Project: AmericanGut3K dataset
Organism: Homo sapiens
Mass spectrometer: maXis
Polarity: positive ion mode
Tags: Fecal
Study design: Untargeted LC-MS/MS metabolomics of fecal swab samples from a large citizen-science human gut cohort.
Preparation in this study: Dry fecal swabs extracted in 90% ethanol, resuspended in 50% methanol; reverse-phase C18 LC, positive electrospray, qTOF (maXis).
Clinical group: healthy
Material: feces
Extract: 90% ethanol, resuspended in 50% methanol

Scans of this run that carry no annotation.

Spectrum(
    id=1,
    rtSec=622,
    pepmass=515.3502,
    ms2=[(90.9726, 406), (144.0768, 448), (157.1225, 252), (214.9353, 308), (256.2569, 434), (306.9994, 238), (321.1683, 238), (346.9799, 266), (347.0452, 238), (375.1858, 266), (411.2719, 252), (452.2217, 406), (457.3384, 685), (467.3528, 406), (471.3229, 294), (472.9930, 336), (479.3073, 406), (489.1243, 280), (512.2546, 280), (512.5138, 461), (515.3568, 9999)]
)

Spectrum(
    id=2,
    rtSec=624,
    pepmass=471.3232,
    ms2=[(96.0179, 424), (254.9849, 448), (381.2593, 519), (385.2203, 519), (393.0017, 543), (402.9754, 519), (449.8672, 684), (468.9824, 613), (469.3493, 448), (469.3852, 613), (471.3277, 9999)]
)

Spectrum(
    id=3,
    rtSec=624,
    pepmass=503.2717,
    ms2=[(216.9205, 5551), (240.0498, 3015), (261.2302, 3649), (279.1071, 3967), (396.2872, 3015), (415.2350, 3174), (437.2498, 5711), (443.0008, 2538), (449.9514, 3808), (454.9373, 3492), (457.2724, 9999), (500.3576, 2538), (501.2115, 4761), (501.2974, 4283), (501.3383, 8253), (501.4176, 3015)]
)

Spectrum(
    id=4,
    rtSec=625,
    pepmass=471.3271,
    ms2=[(278.0659, 324), (336.9845, 283), (337.0779, 297), (344.2235, 283), (351.9845, 391), (428.5225, 229), (430.9853, 270), (432.4370, 216), (437.4659, 445), (451.3332, 216), (454.9440, 270), (468.3422, 324), (468.5376, 337), (469.2075, 256), (469.3091, 270), (469.3471, 270), (471.3306, 9999)]
)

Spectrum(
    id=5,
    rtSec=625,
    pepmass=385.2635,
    ms2=[(148.0464, 1058), (148.1183, 1323), (198.0185, 1005), (283.1410, 1428), (341.1882, 1269), (344.9919, 1323), (346.9951, 1376), (352.7908, 2010), (361.0060, 1269), (381.7602, 1111), (383.1555, 1058), (383.2760, 9999), (383.3115, 1269)]
)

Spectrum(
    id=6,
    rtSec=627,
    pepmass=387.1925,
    ms2=[(181.0850, 517), (218.9991, 333), (221.1337, 333), (283.1701, 533), (292.9942, 383), (304.9626, 333), (304.9897, 433), (305.1664, 366), (318.9989, 283), (341.1935, 1400), (342.1962, 650), (357.3275, 350), (385.1764, 450), (385.2576, 2116), (387.1974, 9999)]
)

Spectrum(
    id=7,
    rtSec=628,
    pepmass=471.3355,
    ms2=[(119.9471, 323), (147.1174, 626), (177.1113, 364), (249.2311, 646), (335.3314, 606), (354.8067, 525), (378.3500, 505), (386.9818, 343), (403.0181, 868), (428.9893, 384), (467.6504, 323), (468.2411, 687), (468.5604, 465), (469.3421, 485), (469.3917, 626), (469.4751, 444), (471.3302, 9999)]
)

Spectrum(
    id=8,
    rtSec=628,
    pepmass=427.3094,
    ms2=[(90.9610, 731), (191.9689, 708), (263.8800, 548), (407.2724, 594), (413.3762, 525), (414.7683, 913), (425.2421, 525), (425.2882, 1073), (425.5001, 388), (425.8037, 411), (427.3030, 9999)]
)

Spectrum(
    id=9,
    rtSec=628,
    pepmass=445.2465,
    ms2=[(107.9670, 334), (165.0899, 580), (218.0493, 422), (225.1038, 492), (277.9131, 457), (295.2025, 404), (341.1834, 334), (341.3844, 422), (353.2267, 352), (378.2872, 650), (399.2377, 826), (437.1546, 422), (441.4480, 457), (443.1852, 492), (443.2947, 1582), (445.2413, 9999)]
)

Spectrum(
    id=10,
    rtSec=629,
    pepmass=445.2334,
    ms2=[(177.1102, 630), (181.0939, 876), (357.1888, 603), (360.9262, 685), (399.2328, 2301), (400.1822, 493), (400.2450, 712), (443.2319, 521), (443.2935, 4218), (445.2384, 9999)]
)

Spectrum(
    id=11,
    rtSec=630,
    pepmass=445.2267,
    ms2=[(89.0572, 1666), (90.9768, 2014), (216.9326, 2084), (225.1043, 1945), (275.0940, 1598), (340.9448, 1598), (353.2383, 1945), (357.2638, 3611), (383.2448, 1737), (399.2259, 2014), (400.2377, 1737), (404.9860, 1737), (406.0081, 1598), (443.2373, 1737), (443.2939, 9999), (443.3351, 7291), (443.3694, 2362), (443.4381, 2570)]
)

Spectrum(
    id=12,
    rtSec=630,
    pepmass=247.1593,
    ms2=[(124.0545, 737), (124.0864, 9999), (125.0910, 1701), (125.8399, 321), (148.0838, 359), (162.9904, 378), (165.1145, 529), (206.2235, 416), (230.1406, 321)]
)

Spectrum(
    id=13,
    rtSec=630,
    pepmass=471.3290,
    ms2=[(116.9694, 712), (269.0241, 653), (287.2506, 771), (337.1124, 653), (404.9631, 534), (410.1816, 564), (471.3289, 9999)]
)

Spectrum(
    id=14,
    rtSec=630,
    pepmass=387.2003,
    ms2=[(283.1530, 345), (341.2041, 1000), (342.1978, 509), (343.2184, 291), (384.0135, 436), (385.2532, 2345), (385.2804, 1218), (387.1971, 9999)]
)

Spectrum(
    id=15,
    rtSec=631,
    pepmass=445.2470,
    ms2=[(152.0468, 1806), (196.0916, 2065), (222.9789, 1548), (253.1060, 1484), (254.9941, 2129), (282.3117, 1032), (296.1969, 1032), (318.9890, 1161), (341.1675, 1290), (387.1960, 1419), (399.2348, 4129), (400.2268, 1096), (442.2879, 1226), (443.2972, 9999), (443.3378, 5676)]
)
